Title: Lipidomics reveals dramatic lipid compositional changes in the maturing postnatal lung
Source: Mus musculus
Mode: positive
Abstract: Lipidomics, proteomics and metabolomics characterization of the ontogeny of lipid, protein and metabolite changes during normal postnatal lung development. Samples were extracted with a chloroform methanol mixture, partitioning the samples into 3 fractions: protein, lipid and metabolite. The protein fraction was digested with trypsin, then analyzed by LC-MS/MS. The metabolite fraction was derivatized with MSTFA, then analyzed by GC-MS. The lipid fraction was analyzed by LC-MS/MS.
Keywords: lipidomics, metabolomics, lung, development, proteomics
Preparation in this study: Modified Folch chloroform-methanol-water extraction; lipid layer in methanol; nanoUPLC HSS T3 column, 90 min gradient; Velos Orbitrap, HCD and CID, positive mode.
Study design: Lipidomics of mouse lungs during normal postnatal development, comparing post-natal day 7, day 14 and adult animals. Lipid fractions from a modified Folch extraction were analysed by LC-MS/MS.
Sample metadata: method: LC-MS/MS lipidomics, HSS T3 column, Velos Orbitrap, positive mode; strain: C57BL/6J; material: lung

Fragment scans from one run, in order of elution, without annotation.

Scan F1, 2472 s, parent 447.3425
large [above 25% of base peak] | 429.3894
small [below 25%] | 149.0224 / 164.1054

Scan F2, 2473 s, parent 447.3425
large [above 25% of base peak] | 429.3705 / 289.0899 / 431.0228 / 141.0697
small [below 25%] | 307.1388 / 85.0481 / 387.3294 / 149.0467

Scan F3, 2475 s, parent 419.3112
large [above 25% of base peak] | 275.0345 / 127.0246 / 148.9270 / 293.0555
small [below 25%] | 261.0336 / 141.0314 / 401.1967 / 225.1443 / 402.2672 / 374.1920 / 113.0980

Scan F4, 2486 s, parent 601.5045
large [above 25% of base peak] | 314.2567 / 315.2445 / 313.2441
small [below 25%] | 270.1757 / 269.2256

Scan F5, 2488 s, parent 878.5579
large [above 25% of base peak] | 693.5148 / 791.4933 / 286.9894 / 860.6339 / 640.5397 / 820.5565 / 861.8464 / 573.5505 / 692.6993 / 819.5873 / 760.7988
small [below 25%] | 797.4662 / 184.0741 / 646.5262

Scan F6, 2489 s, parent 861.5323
large [above 25% of base peak] | 676.5709 / 601.4993 / 600.5167
small [below 25%] | 599.5469 / 505.2024 / 675.5428 / 843.5428 / 313.2418

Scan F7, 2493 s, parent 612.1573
large [above 25% of base peak] | 313.2471 / 594.9878 / 357.0226 / 355.0345 / 281.0981 / 297.0288
small [below 25%] | 356.0443 / 325.3097 / 314.2517 / 327.3085 / 299.0222 / 326.2881 / 579.1401 / 373.0821

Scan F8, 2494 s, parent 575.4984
large [above 25% of base peak] | 575.4935 / 263.1965 / 319.2700
small [below 25%] | 239.1819 / 265.1897 / 517.5302 / 557.3972 / 501.5783 / 237.1859 / 135.0522 / 163.0694 / 245.2283 / 123.0739 / 519.4644

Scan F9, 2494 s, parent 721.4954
large [above 25% of base peak] | 183.9848 / 703.5256
small [below 25%] | 185.0185 / 549.5267 / 469.3362 / 497.4129 / 662.4778 / 496.4879 / 704.4786 / 461.3247 / 580.5938 / 623.5374 / 663.4741 / 599.4742

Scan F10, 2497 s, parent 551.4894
large [above 25% of base peak] | 238.1885 / 237.1783 / 239.2084 / 240.2134 / 266.2957
small [below 25%] | 265.2415 / 477.4808 / 220.1755 / 219.2020 / 294.3265 / 476.3656 / 137.0801 / 135.1343 / 533.3392

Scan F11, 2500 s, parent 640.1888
large [above 25% of base peak] | 281.0463 / 297.0052 / 595.1214 / 355.0345
small [below 25%] | 622.3010 / 298.9782 / 373.1252 / 596.1804 / 371.1036 / 594.1774 / 621.5817 / 505.1786 / 623.9714 / 486.3374

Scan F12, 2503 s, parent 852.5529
large [above 25% of base peak] | 765.5696 / 834.5377 / 183.9965 / 667.6248
small [below 25%] | 496.3936 / 596.1680 / 711.6195 / 793.7544 / 766.5256 / 551.5172 / 184.9594 / 816.7172 / 822.6372

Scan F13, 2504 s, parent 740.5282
large [above 25% of base peak] | 523.4212
small [below 25%] | 599.5243 / 184.0157 / 722.3849 / 524.1687

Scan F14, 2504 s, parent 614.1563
large [above 25% of base peak] | 597.1375 / 596.3419
small [below 25%] | 299.0645 / 357.1440 / 281.0652 / 301.1193 / 297.0901 / 595.5138 / 371.2275 / 555.5062 / 358.1052 / 373.2092 / 355.2787 / 298.0882

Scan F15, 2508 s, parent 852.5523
large [above 25% of base peak] | 669.6044 / 836.6842 / 623.6029 / 183.9712 / 624.5573 / 637.5845 / 767.4877 / 231.0168
small [below 25%] | 837.7402 / 714.5741 / 551.3809 / 782.4478 / 751.8601 / 809.7170

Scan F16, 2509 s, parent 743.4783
large [above 25% of base peak] | 194.9012 / 571.4854 / 549.5057
small [below 25%] | 725.6141 / 589.5319 / 669.4810 / 687.4105 / 184.0329 / 487.3737

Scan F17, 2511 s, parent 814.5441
large [above 25% of base peak] | 184.0475 / 629.5650 / 796.7849
small [below 25%] | 597.5409 / 185.0582 / 625.6237 / 797.5812

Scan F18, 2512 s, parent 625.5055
large [above 25% of base peak] | 314.2472 / 313.2456 / 315.2612 / 368.2470
small [below 25%] | 369.2487 / 240.2206 / 169.0763 / 145.1315 / 185.0675 / 239.1188 / 171.0635 / 201.2251 / 213.1729 / 143.0320

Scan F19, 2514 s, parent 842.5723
large [above 25% of base peak] | 184.0720 / 625.5063
small [below 25%] | 624.5027 / 623.4980 / 313.2715 / 314.2747 / 95.0850

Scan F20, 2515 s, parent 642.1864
large [above 25% of base peak] | 596.9898 / 371.1609 / 299.0804 / 297.1008 / 281.1621 / 283.0638 / 624.4907 / 593.2101 / 357.2075 / 375.0854 / 355.2997
small [below 25%] | 356.1774 / 625.5640 / 282.0267

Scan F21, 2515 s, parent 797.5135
large [above 25% of base peak] | 625.5164
small [below 25%] | 624.5280 / 183.9962 / 779.5468 / 623.5780 / 550.5599 / 313.2329 / 368.3232 / 314.2636 / 643.6219 / 369.3292 / 367.2676 / 312.2175

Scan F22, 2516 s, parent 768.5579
large [above 25% of base peak] | 551.4904 / 184.0719 / 550.4866
small [below 25%] | 549.4842 / 95.0849 / 311.2563 / 314.2747 / 109.1005 / 237.2194 / 312.2590

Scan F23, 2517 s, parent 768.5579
large [above 25% of base peak] | 551.4911 / 550.5276
small [below 25%] | 549.5377

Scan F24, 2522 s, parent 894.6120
large [above 25% of base peak] | 100.1115
small [below 25%] | 623.4999 / 184.0719

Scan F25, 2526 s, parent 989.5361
large [above 25% of base peak] | 623.5792
small [below 25%] | 971.6821 / 817.5103 / 929.5593 / 366.8755 / 795.7827 / 914.7491 / 395.2816 / 956.5909 / 624.6619 / 447.0770 / 585.2647 / 904.5181 / 841.5741

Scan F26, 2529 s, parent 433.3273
large [above 25% of base peak] | 275.0569 / 289.1117 / 127.0812 / 141.0631 / 85.0931
small [below 25%] | 148.9783 / 99.0718 / 307.2597 / 293.1595 / 320.8996 / 322.9033

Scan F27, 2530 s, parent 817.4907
large [above 25% of base peak] | 195.0015 / 184.0721
small [below 25%] | 645.4809 / 623.4989 / 176.9910 / 185.0755

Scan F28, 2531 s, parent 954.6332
large [above 25% of base peak] | 936.7068 / 623.5543
small [below 25%] | 649.6890 / 624.5151 / 894.6490 / 935.6249 / 330.9479 / 313.3246 / 937.9552 / 833.4807 / 760.6689 / 700.5468 / 578.5964 / 834.4009

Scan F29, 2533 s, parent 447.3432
large [above 25% of base peak] | 429.3893 / 149.0223
small [below 25%] | 155.0096 / 136.9987 / 311.2570 / 193.0247 / 167.0329 / 106.8814

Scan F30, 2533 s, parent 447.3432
large [above 25% of base peak] | 307.1267 / 289.0629 / 429.3687 / 141.0344
small [below 25%] | 85.0595 / 430.9449 / 311.2737 / 99.0507 / 167.0075 / 148.9079 / 83.1137

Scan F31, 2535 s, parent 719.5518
large [above 25% of base peak] | 184.0722
small [below 25%] | 185.0757 / 186.0764

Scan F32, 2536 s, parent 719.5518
large [above 25% of base peak] | 183.9843 / 184.9645 / 701.5006
small [below 25%] | 185.9642

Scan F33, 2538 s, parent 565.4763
large [above 25% of base peak] | 547.4623 / 371.0233 / 313.3111 / 235.2015 / 253.2890 / 548.3279
small [below 25%] | 217.1947 / 309.3009 / 254.1677 / 502.3497 / 184.0386 / 161.2048 / 546.7698 / 507.5121

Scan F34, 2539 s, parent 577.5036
large [above 25% of base peak] | 577.4988
small [below 25%] | 321.2176 / 264.1947 / 320.3023 / 559.5206 / 263.2397 / 265.2434 / 503.4027 / 240.2173 / 319.3045 / 313.3195 / 246.2395 / 247.2462 / 519.4952

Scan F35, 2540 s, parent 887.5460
large [above 25% of base peak] | 627.5203 / 626.5042
small [below 25%] | 624.5718 / 625.5321 / 702.6321 / 370.2728 / 369.3467 / 869.6862 / 314.2776 / 628.2568

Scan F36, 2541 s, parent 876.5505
large [above 25% of base peak] | 858.6785 / 549.5706 / 603.6245 / 840.5673 / 577.6322
small [below 25%] | 184.0804 / 691.4431 / 831.7562 / 842.3208 / 602.6589 / 546.3440 / 692.5725 / 789.9771 / 185.0440

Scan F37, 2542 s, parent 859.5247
large [above 25% of base peak] | 599.5154 / 674.5619
small [below 25%] | 841.5867 / 687.5114 / 313.3575 / 343.2214

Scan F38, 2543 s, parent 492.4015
large [above 25% of base peak] | 149.0221 / 184.0717 / 124.9990
small [below 25%] | 100.1106 / 440.2720 / 277.7931 / 261.1965 / 140.1503 / 316.7997 / 233.2226 / 249.0109 / 285.8229 / 159.8783

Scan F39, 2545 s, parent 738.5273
large [above 25% of base peak] | 680.5225 / 597.4637 / 183.9710 / 720.6343
small [below 25%] | 566.5613 / 375.2378 / 675.6383 / 679.5349 / 556.4866 / 549.4491 / 693.4977 / 721.5610 / 310.1779 / 584.4824

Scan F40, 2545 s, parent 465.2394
large [above 25% of base peak] | 311.2158 / 447.4656 / 420.3309 / 293.2687 / 448.2623
small [below 25%] | 419.4795 / 312.3181

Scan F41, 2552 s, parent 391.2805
large [above 25% of base peak] | 279.0676 / 148.9615 / 113.0511
small [below 25%] | 166.9234 / 261.0021 / 71.0962 / 373.2322 / 374.3084

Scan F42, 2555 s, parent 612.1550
large [above 25% of base peak] | 355.0674 / 299.0597 / 223.0621 / 281.0492
small [below 25%] | 225.0414 / 285.0076 / 357.0660 / 297.0802 / 221.0827 / 356.0694

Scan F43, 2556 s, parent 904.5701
large [above 25% of base peak] | 599.4904
small [below 25%] | 886.7777 / 846.6433 / 666.5967 / 719.4999 / 842.0168 / 605.6358 / 710.7021 / 887.5619 / 687.6598 / 844.4203 / 625.6210

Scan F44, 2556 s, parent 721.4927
large [above 25% of base peak] | 184.0718 / 185.0753
small [below 25%] | 186.0760 / 124.9989 / 187.0800

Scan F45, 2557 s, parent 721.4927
large [above 25% of base peak] | 183.9989 / 703.6799 / 185.9924 / 184.9461 / 469.3430
small [below 25%] | 497.4246 / 468.3318 / 186.9676 / 549.5577 / 496.4281

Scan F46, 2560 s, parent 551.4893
large [above 25% of base peak] | 238.2506 / 237.2147 / 239.2470 / 240.2141 / 219.2571 / 220.2028 / 314.3055 / 534.2272 / 315.2834 / 313.2420
small [below 25%] | 135.1174 / 241.2181 / 221.1308 / 533.4073

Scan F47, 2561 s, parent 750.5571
large [above 25% of base peak] | 496.2984 / 478.2787 / 183.9899
small [below 25%] | 732.5615

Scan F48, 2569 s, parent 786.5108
large [above 25% of base peak] | 601.4987
small [below 25%] | 600.5372 / 183.9822 / 599.5306 / 645.5468

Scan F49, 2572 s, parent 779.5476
large [above 25% of base peak] | 184.0492 / 761.4906 / 549.5276
small [below 25%] | 231.1206 / 341.3308 / 359.3683 / 762.1704 / 550.5432 / 185.0731 / 698.4928 / 770.0531 / 703.4224 / 562.5474 / 625.5851

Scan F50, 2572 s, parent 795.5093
large [above 25% of base peak] | 184.0718 / 313.2710 / 433.2295 / 311.2344 / 367.2592 / 623.5012 / 293.2240
small [below 25%] | 269.2248 / 262.0488 / 385.2698 / 363.2862 / 641.5074 / 283.2410 / 95.0850

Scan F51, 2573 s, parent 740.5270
large [above 25% of base peak] | 184.0717 / 557.4689
small [below 25%] | 681.4615 / 556.4645

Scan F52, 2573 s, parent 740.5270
large [above 25% of base peak] | 681.4963 / 184.0206
small [below 25%] | 523.4640 / 599.5538 / 722.6062 / 680.5677

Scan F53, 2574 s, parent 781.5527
large [above 25% of base peak] | 184.0160 / 763.5378
small [below 25%] | 550.5635 / 707.5459 / 184.9487 / 640.6804 / 624.5325 / 469.1608 / 721.5392 / 651.5621 / 363.3863 / 722.5641 / 622.5223 / 231.0692

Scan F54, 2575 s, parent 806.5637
large [above 25% of base peak] | 184.0425 / 621.4941 / 719.4573
small [below 25%] | 788.5635 / 207.9380 / 599.5205 / 649.5297 / 708.5247 / 665.6288 / 622.5934 / 480.4218

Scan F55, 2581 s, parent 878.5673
large [above 25% of base peak] | 791.4464 / 860.6642 / 820.6287
small [below 25%] | 184.0292 / 693.5200 / 792.4695 / 618.6228 / 605.5862 / 583.5863 / 861.6721 / 818.5427 / 833.7855 / 793.6359 / 599.7788

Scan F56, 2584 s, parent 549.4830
large [above 25% of base peak] | 549.4885 / 313.2457 / 237.1620 / 239.1621
small [below 25%] | 219.1416 / 135.0387 / 122.9869 / 149.0624 / 137.0840 / 221.1920 / 125.0950 / 314.1910 / 121.1149 / 293.2586

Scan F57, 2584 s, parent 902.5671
large [above 25% of base peak] | 642.4283 / 643.3657 / 885.6371 / 884.6758 / 604.8059 / 474.4217
small [below 25%] | 784.5240 / 761.5302 / 604.1648 / 203.2433 / 625.8325 / 448.8490 / 708.7294 / 826.5004

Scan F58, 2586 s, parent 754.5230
large [above 25% of base peak] | 183.9870
small [below 25%] | 184.9606 / 613.4884 / 537.4899 / 185.9624 / 695.5507

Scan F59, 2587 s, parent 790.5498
large [above 25% of base peak] | 605.5757 / 184.0290
small [below 25%] | 575.4838 / 649.6174 / 772.5986 / 773.5214

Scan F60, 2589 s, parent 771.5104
large [above 25% of base peak] | 184.0720 / 313.2721
small [below 25%] | 343.2613 / 269.2249 / 287.2357 / 599.5005 / 187.1493 / 739.6556 / 123.1154 / 141.1132 / 174.2141 / 209.9886 / 507.2260 / 361.8118

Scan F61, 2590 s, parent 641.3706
large [above 25% of base peak] | 195.0489 / 623.4158 / 339.2329 / 355.3006
small [below 25%] | 583.4477 / 313.2224 / 285.1668 / 578.5287 / 517.5678 / 567.4139 / 511.4758 / 367.3651 / 595.8491 / 402.0266

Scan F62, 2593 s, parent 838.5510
large [above 25% of base peak] | 653.6202 / 820.6000
small [below 25%] | 184.0533 / 651.5389 / 652.6317 / 575.5568 / 627.6648

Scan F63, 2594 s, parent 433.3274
large [above 25% of base peak] | 275.0680 / 289.0700 / 141.0594 / 148.9632 / 127.0456
small [below 25%] | 85.0690 / 307.1568 / 293.1071 / 320.8884 / 322.8562 / 99.0871 / 415.2632

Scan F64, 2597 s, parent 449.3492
large [above 25% of base peak] | 313.2614 / 141.0997 / 309.1371 / 142.0815 / 291.1183 / 308.1484 / 290.1188
small [below 25%] | 85.0936 / 99.1329 / 289.1318 / 143.1107 / 431.2260 / 155.0259 / 307.1816

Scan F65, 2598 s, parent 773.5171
large [above 25% of base peak] | 601.5267 / 184.0110
small [below 25%] | 600.5431 / 755.5526 / 599.5187 / 715.4330 / 363.2904 / 313.2539

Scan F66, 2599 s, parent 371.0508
large [above 25% of base peak] | 355.0215 / 328.9533
small [below 25%] | 353.0297 / 259.1193 / 194.9438 / 294.9294 / 241.0453 / 311.0655

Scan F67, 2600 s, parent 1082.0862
large [above 25% of base peak] | 1065.0275 / 601.0313
small [below 25%] | 573.1069 / 1063.4534

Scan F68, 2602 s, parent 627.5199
large [above 25% of base peak] | 340.2260 / 341.2318 / 339.2212
small [below 25%] | 270.2600 / 609.4451 / 610.3682 / 269.2407

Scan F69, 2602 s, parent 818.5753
large [above 25% of base peak] | 184.0721
small [below 25%] | 601.5055 / 314.2750 / 313.2715 / 315.2779 / 600.5024 / 95.0850

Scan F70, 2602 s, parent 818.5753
large [above 25% of base peak] | 601.5032 / 600.5441
small [below 25%] | 599.5564 / 363.2599 / 602.1948

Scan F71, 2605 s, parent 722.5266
large [above 25% of base peak] | 183.9873 / 705.4840
small [below 25%] | 184.9812

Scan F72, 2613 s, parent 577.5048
large [above 25% of base peak] | 320.2571 / 264.1831 / 263.2472 / 239.2094 / 265.1972 / 321.2054 / 240.1982 / 503.4346 / 319.2525
small [below 25%] | 246.1496 / 241.1563 / 135.0589 / 160.9794 / 521.5288

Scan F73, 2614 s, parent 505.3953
large [above 25% of base peak] | 487.3531 / 281.1556 / 442.3503 / 477.6757 / 460.2347
small [below 25%] | 282.9871 / 459.5127 / 285.0978 / 489.0683 / 471.2855 / 488.3586 / 428.2898 / 375.2766 / 367.1923

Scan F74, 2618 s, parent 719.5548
large [above 25% of base peak] | 184.0199 / 185.0168 / 701.5715
small [below 25%] | 186.0002

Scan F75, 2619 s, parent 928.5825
large [above 25% of base peak] | 910.5702 / 600.6146 / 734.6190 / 601.6587 / 911.6136 / 668.5862 / 629.9954
small [below 25%] | 639.6028 / 575.3315 / 739.6692 / 638.4384 / 870.7239 / 893.3885 / 868.6132

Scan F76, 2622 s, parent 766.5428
large [above 25% of base peak] | 549.5068 / 183.9847 / 625.5291
small [below 25%] | 382.1969 / 748.5979 / 364.2033

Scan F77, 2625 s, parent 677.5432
large [above 25% of base peak] | 184.0722 / 185.0757
small [below 25%] | 186.0765

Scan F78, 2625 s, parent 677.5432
large [above 25% of base peak] | 184.0424 / 185.0107
small [below 25%] | 659.5605 / 186.0043

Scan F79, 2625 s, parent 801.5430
large [above 25% of base peak] | 219.1433 / 784.5574 / 783.4971
small [below 25%] | 184.0669 / 629.5845 / 728.5367 / 203.1068 / 630.5972 / 497.3880 / 765.7413 / 219.8867 / 616.4108 / 741.2203

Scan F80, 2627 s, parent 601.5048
large [above 25% of base peak] | 314.2412 / 315.2376 / 313.2536
small [below 25%] | 270.1899 / 269.1833 / 204.1641 / 271.2332

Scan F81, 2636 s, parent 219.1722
large [above 25% of base peak] | 203.1057 / 163.1808 / 201.1888 / 145.1280 / 191.2117 / 177.1406 / 162.2110
small [below 25%] | 149.1062 / 160.2107 / 175.2235 / 135.0915 / 125.0864 / 82.9489

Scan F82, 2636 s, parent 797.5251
large [above 25% of base peak] | 184.0721
small [below 25%] | 313.2507 / 313.2718 / 369.2767 / 185.0759 / 124.9988 / 295.2407 / 201.1622 / 95.0850 / 131.0850

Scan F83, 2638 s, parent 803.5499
large [above 25% of base peak] | 184.0721
small [below 25%] | 219.1725 / 185.0758 / 220.1758

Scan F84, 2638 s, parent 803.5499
large [above 25% of base peak] | 219.0871 / 220.1032 / 786.4656 / 785.6263
small [below 25%] | 183.9781 / 221.0788 / 730.4677 / 203.0663 / 561.0612 / 729.3997 / 562.1572 / 204.0394

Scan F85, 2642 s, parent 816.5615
large [above 25% of base peak] | 184.0719 / 313.2715 / 599.4990
small [below 25%] | 185.0759 / 203.1777 / 95.0850 / 91.0538 / 109.1004 / 361.2717

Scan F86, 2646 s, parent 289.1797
large [above 25% of base peak] | 271.2466 / 231.1102 / 272.1034
small [below 25%] | 107.0809 / 106.1031 / 228.1878 / 226.9118 / 205.1264 / 151.0975 / 135.0228 / 149.1403 / 192.0995 / 203.0586 / 244.1465

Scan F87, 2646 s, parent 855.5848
large [above 25% of base peak] | 184.0720 / 185.0755
small [below 25%] | 186.0763 / 124.9991

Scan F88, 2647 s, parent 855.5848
large [above 25% of base peak] | 183.9836 / 625.5543 / 185.0633
small [below 25%] | 185.9919 / 837.6605 / 795.6466 / 231.1309 / 670.5748 / 570.4691 / 575.4695 / 783.5212 / 683.6597 / 819.4637 / 672.5594

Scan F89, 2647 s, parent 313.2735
large [above 25% of base peak] | 257.2303 / 239.1865 / 295.1740 / 109.0521
small [below 25%] | 83.1110 / 81.0534 / 97.1152 / 123.0600 / 137.1091 / 253.2018 / 221.2233 / 111.1382 / 165.0911 / 271.1855

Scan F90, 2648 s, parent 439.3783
large [above 25% of base peak] | 211.1370 / 155.0635
small [below 25%] | 95.0593 / 137.0365 / 109.0959 / 183.1083 / 123.0539 / 421.3131 / 111.0741 / 193.0930 / 97.0891

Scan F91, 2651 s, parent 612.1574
large [above 25% of base peak] | 355.0675 / 299.0597 / 223.0621 / 281.0490 / 225.0410
small [below 25%] | 285.0077 / 297.0800 / 357.0657 / 575.4807
